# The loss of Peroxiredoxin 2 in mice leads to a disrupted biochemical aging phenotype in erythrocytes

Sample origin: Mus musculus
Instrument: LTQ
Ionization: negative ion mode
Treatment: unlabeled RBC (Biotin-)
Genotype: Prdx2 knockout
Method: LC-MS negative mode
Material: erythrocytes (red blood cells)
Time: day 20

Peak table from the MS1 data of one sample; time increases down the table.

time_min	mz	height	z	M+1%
5.34	452.1	1.0e4	-	-
5.34	758.5	1.0e4	-	-
5.34	600.3	9.5e3	-	-
5.34	734.1	9.4e3	-	-
5.34	847.2	9.3e3	-	-
5.34	177.1	9.2e3	-	-
5.34	550.1	8.9e3	-	-
5.34	515.1	8.3e3	-	-
5.34	663.6	7.8e3	-	-
5.34	465.4	7.5e3	-	-
5.34	860.5	6.9e3	-	-
5.34	701.4	6.1e3	-	-
5.34	580.1	6.0e3	-	-
5.34	336.4	5.2e3	-	-
5.34	613.7	4.9e3	-	-
5.34	803.5	4.3e3	-	-
5.35	562.4	1.6e4	-	-
5.35	376.3	1.6e4	-	-
5.35	858.4	1.6e4	-	-
5.35	470.5	1.4e4	-	-
5.35	365.5	1.4e4	-	-
5.35	461.1	1.3e4	-	-
5.35	573.4	1.3e4	-	-
5.35	370.5	1.2e4	-	-
5.35	294.3	1.1e4	-	-
5.35	369.3	1.1e4	-	-
5.35	498.5	9.8e3	-	-
5.35	658.4	9.7e3	-	-
5.35	771.5	8.0e3	-	-
5.35	529.2	7.6e3	-	-
5.35	588.5	7.3e3	-	-
5.35	118.2	7.2e3	-	-
5.35	678.5	6.6e3	-	-
5.35	601.3	6.1e3	-	-
5.35	628.8	5.8e3	-	-
5.35	726.2	5.7e3	-	-
5.35	888.7	5.4e3	-	-
5.35	705.4	5.4e3	-	-
5.35	716.5	5.2e3	-	-
5.35	428.4	1.6e4	-	-
